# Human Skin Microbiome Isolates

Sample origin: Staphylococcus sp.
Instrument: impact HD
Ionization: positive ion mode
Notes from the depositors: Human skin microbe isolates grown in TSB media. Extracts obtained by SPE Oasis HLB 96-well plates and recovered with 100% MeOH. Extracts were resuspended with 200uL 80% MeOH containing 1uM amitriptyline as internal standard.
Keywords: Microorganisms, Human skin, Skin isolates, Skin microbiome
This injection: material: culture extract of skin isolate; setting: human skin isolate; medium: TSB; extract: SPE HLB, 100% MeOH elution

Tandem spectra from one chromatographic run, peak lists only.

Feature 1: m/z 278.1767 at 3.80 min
91.0220:444 105.0397:562 117.0414:644 155.0619:411 179.0637:361 191.0653:999 205.0818:537 218.0911:738 233.1156:778 278.1766:344

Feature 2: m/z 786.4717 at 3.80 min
86.0634:503 183.1282:590 211.1255:674 231.1535:999 324.2186:340 393.2425:442 421.2380:365 441.3021:686 478.2622:497 566.3179:351

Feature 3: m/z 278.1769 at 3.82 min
91.0220:445 105.0399:544 117.0413:625 155.0616:397 179.0635:352 191.0652:999 205.0816:535 218.0909:668 233.1158:789 278.1769:340

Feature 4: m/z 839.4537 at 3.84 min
169.1113:200 227.0858:220 381.2056:320 409.2023:877 480.2776:240 489.2339:299 508.2736:999 509.2766:290 583.3226:512 607.3441:417

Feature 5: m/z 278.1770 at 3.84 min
91.0219:460 105.0402:466 117.0421:639 155.0612:373 179.0634:352 191.0654:999 204.0734:323 205.0820:571 218.0912:629 233.1158:591

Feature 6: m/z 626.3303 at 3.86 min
70.0298:52 183.1283:155 211.1257:95 229.1381:150 273.1210:222 301.1168:120 541.0076:104 622.0277:55 623.0321:999 624.0336:221

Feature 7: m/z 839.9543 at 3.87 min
169.1114:253 227.0856:230 381.2061:343 409.2020:919 480.2773:247 489.2346:297 508.2738:999 509.2770:249 583.3235:441 607.3447:411

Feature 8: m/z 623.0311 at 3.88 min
189.0665:243 393.9637:204 413.9702:122 415.9653:123 455.9831:176 475.9894:214 477.9850:381 540.0042:999 558.0149:324 623.0315:942

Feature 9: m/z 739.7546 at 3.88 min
86.0633:368 150.0343:342 183.1281:443 189.0660:999 211.1258:452 227.0848:557 229.1379:565 263.1261:534 583.3217:989 718.3625:365

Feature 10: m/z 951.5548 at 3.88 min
86.0634:473 169.1118:403 183.1286:430 189.0659:448 211.1259:567 229.1382:672 409.2021:685 437.2006:999 508.2740:494 550.2907:509

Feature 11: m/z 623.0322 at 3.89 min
189.0666:156 393.9645:231 413.9707:161 415.9670:145 455.9829:198 475.9897:242 477.9854:370 540.0044:999 558.0153:347 623.0317:906

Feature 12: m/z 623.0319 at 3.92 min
331.9435:146 393.9638:268 413.9697:161 415.9659:171 455.9823:220 475.9897:246 477.9855:383 540.0039:999 558.0145:358 623.0312:948

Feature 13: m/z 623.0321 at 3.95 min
189.0663:201 331.9437:138 393.9631:234 413.9709:174 455.9837:218 475.9892:246 477.9851:382 540.0045:999 558.0157:335 623.0324:917

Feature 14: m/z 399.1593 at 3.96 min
167.0376:106 185.0504:265 186.0530:53 195.0353:53 213.0476:206 248.1026:150 266.1144:999 267.1173:181 325.1283:33

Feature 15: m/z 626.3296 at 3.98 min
183.1284:722 206.0375:210 211.1258:516 273.1210:916 274.1242:163 301.1176:576 326.1966:166 398.1740:181 623.0316:999 624.0333:231

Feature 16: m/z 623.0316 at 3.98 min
183.1283:364 211.1258:266 273.1210:467 301.1179:278 393.9629:227 475.9895:221 477.9852:361 540.0040:999 558.0153:299 623.0309:903

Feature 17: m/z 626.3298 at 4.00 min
116.0421:137 183.1283:685 188.0251:149 206.0375:266 211.1257:463 273.1210:891 301.1172:543 398.1736:186 623.0317:999 624.0326:218

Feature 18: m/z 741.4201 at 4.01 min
227.1012:100 255.0980:481 256.1028:90 283.0949:999 284.0978:185 380.1528:932 381.1562:260 465.2450:100 493.2403:258 494.2436:96

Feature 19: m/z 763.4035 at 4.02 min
244.1123:138 283.0966:67 463.2851:183 464.2845:54 646.3262:58 664.3312:178 665.3383:56 745.3903:93 746.3884:55 763.4021:999

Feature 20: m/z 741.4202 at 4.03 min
227.1000:102 255.0977:529 256.1009:69 283.0946:999 284.0975:192 380.1529:815 381.1547:242 465.2423:79 493.2407:210 494.2440:78

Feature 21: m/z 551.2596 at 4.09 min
147.0508:53 185.0514:54 213.0488:87 244.1126:118 264.0997:109 280.1314:999 281.1344:213 308.1281:291 309.1313:79 549.3735:57

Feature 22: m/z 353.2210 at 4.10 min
148.9876:105 188.0614:62 193.0757:102 203.0869:97 208.0934:194 254.1012:103 259.1537:123 335.2066:125 351.2038:239 353.2202:999

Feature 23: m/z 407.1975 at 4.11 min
120.0550:14 129.0743:15 136.0508:13 211.1249:15 263.0667:18 308.1122:18 351.1321:166 352.1344:38 405.2145:14 407.1974:999

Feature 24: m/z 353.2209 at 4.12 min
110.0414:97 123.0528:68 130.9749:135 148.9877:95 208.0959:158 254.1022:160 270.1720:101 335.2076:180 351.2061:364 353.2199:999

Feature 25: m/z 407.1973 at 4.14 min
120.0516:32 129.0753:19 136.0486:19 211.1271:37 263.0680:15 351.1310:115 352.1333:25 405.2207:17 405.2544:41 407.1968:999

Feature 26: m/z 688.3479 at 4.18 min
86.0619:121 183.1279:590 211.1261:472 229.1370:226 326.1958:222 335.1407:999 336.1422:246 363.1360:562 364.1372:179 460.1929:118

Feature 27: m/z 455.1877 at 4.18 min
167.0382:134 185.0514:286 195.0341:71 212.0621:101 213.0483:265 214.0499:76 280.1309:999 281.1341:258 296.0916:214 308.1276:80

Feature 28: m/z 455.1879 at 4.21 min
129.0752:99 130.9757:74 148.9886:77 167.0365:125 185.0509:228 195.0369:72 213.0475:256 280.1318:999 281.1357:281 296.0922:79

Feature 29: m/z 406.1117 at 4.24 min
70.0293:96 197.1101:115 211.1270:128 334.1227:999 335.1270:307 361.1140:110 362.1201:323 363.1235:154 388.1025:94 406.1136:992

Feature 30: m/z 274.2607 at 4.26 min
88.0432:112 106.0559:67 112.9609:33 117.0419:43 130.9751:64 148.9884:32 212.2188:52 218.0900:45 256.2480:185 274.2603:999

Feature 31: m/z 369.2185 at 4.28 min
84.9950:287 161.0741:182 175.0903:999 176.0929:176 193.1033:250 203.0865:230 221.0989:738 222.1054:169 273.1195:289 351.2075:214

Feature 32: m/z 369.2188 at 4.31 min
84.9949:315 133.0744:131 161.0729:156 165.0334:105 175.0904:999 176.0927:99 193.1018:140 203.0878:119 221.0996:482 351.2092:146

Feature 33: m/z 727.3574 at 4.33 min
70.0285:91 116.0418:131 183.1285:351 211.1264:428 307.0755:117 326.1960:197 374.1531:999 375.1563:304 402.1485:317 403.1530:152

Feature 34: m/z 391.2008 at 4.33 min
110.0421:70 130.9762:88 148.9849:62 156.0541:62 197.1109:85 315.1114:51 333.1544:104 389.2130:999 391.2035:413

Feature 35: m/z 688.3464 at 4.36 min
116.0418:109 183.1283:556 211.1261:617 268.0569:324 326.1978:209 335.1405:999 336.1444:206 363.1368:535 364.1399:137 460.1927:109

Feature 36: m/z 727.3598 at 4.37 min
169.1118:93 183.1283:515 211.1266:461 229.1366:92 326.1957:200 374.1535:999 375.1526:230 402.1496:438 403.1520:189 622.0294:102

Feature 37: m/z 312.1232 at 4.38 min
140.0239:38 167.0379:599 168.0409:85 185.0505:999 186.0533:125 195.0349:91 213.0473:272 248.1036:157 266.1147:450 267.1182:72

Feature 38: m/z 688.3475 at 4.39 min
116.0424:95 183.1281:702 211.1257:633 268.0580:306 326.1959:219 335.1403:999 336.1431:252 363.1371:610 364.1395:126 460.1941:158

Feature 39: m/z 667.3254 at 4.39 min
86.0626:54 129.0751:84 183.1314:42 185.0497:56 213.0458:38 264.0993:999 265.1024:152 292.0956:975 293.0993:240 294.1039:38

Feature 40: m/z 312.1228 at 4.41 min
140.0240:56 167.0378:609 168.0397:69 185.0500:999 186.0536:77 195.0351:86 213.0471:219 248.1031:174 266.1144:551 267.1187:54

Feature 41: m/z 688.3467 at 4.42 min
120.0515:182 129.0757:176 183.1282:559 211.1258:576 212.1270:174 263.1233:154 268.0559:289 335.1406:999 336.1398:166 363.1360:692

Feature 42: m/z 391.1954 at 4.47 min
120.0524:113 130.9737:70 179.0844:76 211.0601:238 335.1325:208 359.1587:294 360.1635:98 374.1826:517 389.2184:140 391.1950:999

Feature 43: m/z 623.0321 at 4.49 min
331.9430:145 393.9633:270 413.9716:161 415.9676:141 455.9836:222 475.9900:246 477.9850:373 540.0042:999 558.0153:344 623.0316:866

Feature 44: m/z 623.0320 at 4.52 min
331.9452:127 393.9632:277 413.9698:149 415.9672:141 455.9819:199 475.9896:231 477.9852:355 540.0041:999 558.0155:346 623.0314:874

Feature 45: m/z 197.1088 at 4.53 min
70.0294:440 72.0459:96 98.0288:524 111.9985:98 124.0845:558 141.1130:144 153.0422:198 154.0487:999 169.1108:262 197.1085:473

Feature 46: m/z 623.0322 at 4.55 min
331.9431:115 393.9626:223 413.9714:132 415.9654:125 455.9828:193 475.9899:210 477.9854:370 540.0038:999 558.0155:296 623.0316:997

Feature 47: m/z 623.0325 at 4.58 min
331.9427:97 393.9640:207 413.9713:132 415.9650:117 455.9834:192 475.9890:202 477.9847:351 540.0038:999 558.0142:315 623.0318:899

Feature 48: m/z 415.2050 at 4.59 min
91.0228:31 107.0553:111 117.0416:34 119.0574:999 120.0609:159 133.0393:32 135.0547:194

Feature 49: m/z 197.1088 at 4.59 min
70.0298:354 72.0458:330 95.0177:221 98.0285:417 121.0002:269 124.0855:607 141.1129:123 154.0498:999 169.1123:325 197.1084:518

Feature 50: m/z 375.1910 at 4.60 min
179.0322:78 211.0606:181 302.1229:70 319.1259:98 343.1633:662 344.1656:172 358.1873:999 359.1904:284 360.1880:69 375.1908:944

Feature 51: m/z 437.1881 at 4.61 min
129.0741:30 130.9753:29 133.0755:24 229.1337:21 303.1026:25 397.1738:392 398.1747:98 415.1848:85 435.2646:31 437.1876:999

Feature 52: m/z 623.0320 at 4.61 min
331.9436:122 393.9642:231 413.9710:151 415.9660:119 455.9816:197 475.9892:208 477.9856:380 540.0040:999 558.0153:341 623.0321:896

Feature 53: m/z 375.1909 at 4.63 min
179.0305:74 211.0603:204 302.1226:67 319.1252:101 343.1633:619 344.1678:164 358.1875:927 359.1909:237 360.1863:60 375.1905:999

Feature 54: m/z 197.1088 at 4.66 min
70.0281:289 72.0437:100 98.0285:586 100.0436:95 124.0843:392 141.1126:142 153.0423:115 154.0497:999 169.1112:249 197.1082:299

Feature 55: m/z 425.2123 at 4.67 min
130.9749:199 148.9879:141 167.0372:83 185.0493:285 213.0477:160 248.1033:147 266.1147:999 267.1159:213 280.1308:223 281.1345:65

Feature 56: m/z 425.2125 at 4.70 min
98.9433:191 112.9638:243 130.9745:999 148.9874:739 166.9996:421 185.0488:324 213.0476:280 266.1159:952 267.1187:287 280.1288:341

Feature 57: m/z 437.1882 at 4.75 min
70.0305:112 129.0763:64 130.9778:111 167.0038:80 205.0187:79 211.1280:97 229.1375:74 303.1079:66 435.2643:81 437.1887:999

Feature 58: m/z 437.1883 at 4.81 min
120.0504:90 129.0759:148 185.0493:217 212.0632:80 213.0443:141 280.1323:999 281.1295:115 303.1066:83 308.1266:86 437.1879:643

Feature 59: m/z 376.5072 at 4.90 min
130.9743:115 148.9869:105 223.0307:61 255.2176:999 256.2200:136 320.2463:35 374.3176:91

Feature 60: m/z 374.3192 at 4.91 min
130.9743:245 148.9852:147 166.9974:85 223.0323:172 224.0375:53 255.2171:999 256.2201:209 318.2304:54 374.3166:74

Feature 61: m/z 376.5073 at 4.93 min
120.0519:71 130.9752:216 148.9875:251 166.9591:71 167.0019:158 209.0752:51 223.0304:210 255.2173:999 256.2197:148 374.3162:70

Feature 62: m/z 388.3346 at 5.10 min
130.9762:118 148.9901:42 255.2180:427 256.2206:115 269.2339:999 270.2364:183 388.3301:42

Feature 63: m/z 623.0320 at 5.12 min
331.9427:121 393.9638:246 413.9709:152 415.9654:130 455.9827:220 475.9886:217 477.9841:362 540.0038:999 558.0144:337 623.0323:819

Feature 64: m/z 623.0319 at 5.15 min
331.9427:117 393.9634:265 413.9701:164 415.9661:149 455.9828:214 475.9899:257 477.9855:421 540.0043:999 558.0151:300 623.0316:816

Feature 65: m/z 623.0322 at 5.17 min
331.9431:122 393.9628:223 413.9707:159 415.9661:139 455.9831:210 475.9898:227 477.9848:368 540.0037:999 558.0157:322 623.0314:892

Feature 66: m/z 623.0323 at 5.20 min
331.9441:138 393.9636:222 413.9701:143 415.9662:123 455.9825:199 475.9904:212 477.9861:395 540.0039:999 558.0159:318 623.0319:782

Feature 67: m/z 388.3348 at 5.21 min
88.0443:30 114.0613:42 132.0755:809 133.0778:34 150.0863:51 283.2500:999 284.2541:194 388.3334:115

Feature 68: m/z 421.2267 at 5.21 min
130.9759:649 146.9568:574 148.9881:512 167.0002:437 221.0388:314 321.1339:999 322.1310:158 413.9720:166 419.1807:478 421.2269:947

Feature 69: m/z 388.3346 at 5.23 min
84.0110:34 88.0427:58 114.0630:89 130.9744:47 132.0754:723 133.0804:69 148.9879:44 283.2498:999 284.2542:171 388.3331:201

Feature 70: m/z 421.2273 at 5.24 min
130.9745:802 146.9551:308 148.9875:665 167.0002:249 221.0367:540 321.1326:908 322.1397:263 393.9654:123 419.1764:432 421.2253:999

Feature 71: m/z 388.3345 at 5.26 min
88.0420:63 95.0542:46 114.0622:96 130.9748:62 132.0753:686 133.0788:49 150.0883:72 283.2502:999 284.2532:316 388.3354:164

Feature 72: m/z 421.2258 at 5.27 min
98.9436:187 112.9610:209 130.9742:999 146.9544:175 148.9876:547 167.0008:218 211.1257:150 331.9466:157 362.2597:228 373.9517:165

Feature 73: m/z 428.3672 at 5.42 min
309.2672:999 310.2698:236 311.2734:42 324.3144:68 428.3687:100

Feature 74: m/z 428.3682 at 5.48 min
83.0514:38 99.0139:37 121.0723:34 148.9883:33 309.2672:999 310.2711:334 324.3167:116 355.2063:32 428.3689:94

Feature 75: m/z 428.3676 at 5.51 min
81.0372:32 135.0911:46 223.0323:38 309.2663:999 310.2726:262 311.2799:40 428.3678:67

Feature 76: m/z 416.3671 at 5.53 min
283.2508:505 284.2541:162 297.2665:999 298.2718:262 299.2741:32 416.3680:84

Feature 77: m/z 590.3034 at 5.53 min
244.0685:35 311.2836:999 312.2879:275 510.3391:42

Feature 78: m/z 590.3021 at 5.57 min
169.1096:56 311.2835:999 312.2856:307 510.3382:51 547.2835:126 587.3549:56

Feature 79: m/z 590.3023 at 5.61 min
309.1894:41 311.2834:999 312.2856:404 313.2887:56 324.0316:30 510.3522:35

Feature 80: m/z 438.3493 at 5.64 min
132.0750:642 133.0770:42 183.1290:69 229.1340:55 283.2496:37 326.1962:35 340.3119:48 395.1568:120 396.1619:36 438.3499:999

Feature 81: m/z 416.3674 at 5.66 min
88.0426:75 114.0616:83 132.0754:904 133.0781:61 150.0878:70 283.2462:44 311.2830:999 312.2866:244 313.2932:42 416.3675:258

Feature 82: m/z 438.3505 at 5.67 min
132.0749:833 309.2692:67 379.2690:36 395.1573:86 438.3510:999

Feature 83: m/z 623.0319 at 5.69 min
331.9439:120 393.9635:218 413.9701:135 415.9657:148 455.9828:201 475.9899:234 477.9850:383 540.0042:999 558.0152:338 623.0319:835

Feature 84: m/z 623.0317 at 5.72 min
331.9442:121 393.9635:212 413.9691:160 415.9669:128 455.9837:200 475.9891:191 477.9857:388 540.0035:999 558.0151:292 623.0319:894

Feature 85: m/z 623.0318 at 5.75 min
331.9443:125 393.9640:240 413.9705:137 415.9670:137 455.9828:195 475.9900:220 477.9858:401 540.0041:999 558.0152:325 623.0311:835

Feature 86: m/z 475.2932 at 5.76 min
251.0325:999 252.0360:119 307.0978:815 308.1015:116 311.2867:37 363.1628:683 364.1677:232 419.2275:42

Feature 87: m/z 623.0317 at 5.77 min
331.9428:126 393.9638:230 413.9700:141 415.9665:159 455.9833:207 475.9886:234 477.9856:379 540.0040:999 558.0151:321 623.0318:911

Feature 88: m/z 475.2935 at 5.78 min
225.0257:69 251.0331:999 252.0340:153 269.0460:48 307.0976:916 308.1015:198 325.1053:67 363.1646:891 364.1696:190 419.2348:57

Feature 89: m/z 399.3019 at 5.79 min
130.9757:61 278.0610:48 283.2522:64 397.1772:99 397.2132:50 399.3025:999

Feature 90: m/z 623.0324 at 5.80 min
331.9449:127 393.9631:223 413.9704:142 415.9671:141 455.9825:198 475.9905:229 477.9860:383 540.0044:999 558.0144:304 623.0317:829

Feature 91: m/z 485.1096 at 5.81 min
483.3017:97 485.1081:999

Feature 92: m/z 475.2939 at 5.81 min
174.9935:38 251.0313:999 252.0356:124 307.0980:873 308.1018:210 363.1638:603 364.1658:151 365.1706:34

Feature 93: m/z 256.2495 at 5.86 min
83.0510:38 88.0422:109 97.0730:37 102.0640:47 229.0506:40 256.2483:999

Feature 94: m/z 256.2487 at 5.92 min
88.0442:91 102.0614:110 116.0789:58 144.1136:61 229.0470:53 256.2481:999

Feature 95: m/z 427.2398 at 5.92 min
146.0942:37 167.0816:95 188.9952:40 311.2837:999 312.2884:203 315.1093:108 427.2383:182

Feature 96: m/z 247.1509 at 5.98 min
98.0292:53 110.0397:49 120.0528:215 124.0594:999 148.0624:314 149.0598:66 154.0519:173 172.0904:48 189.0900:47

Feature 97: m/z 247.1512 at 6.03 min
98.0287:118 103.0223:60 107.0293:50 120.0521:367 124.0590:999 126.0497:59 148.0611:171 154.0496:298 165.0921:81 172.0899:55

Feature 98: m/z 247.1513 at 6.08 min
83.0281:61 98.0288:135 103.0219:54 120.0544:169 124.0592:999 125.0613:113 148.0633:343 154.0475:162 165.0901:110 189.0922:55

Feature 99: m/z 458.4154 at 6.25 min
149.1081:39 339.3169:999 340.3201:226 458.4139:121

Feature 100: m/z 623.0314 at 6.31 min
351.9513:114 393.9637:251 413.9708:156 415.9662:142 455.9831:210 475.9891:243 477.9854:420 540.0038:999 558.0134:322 623.0319:870
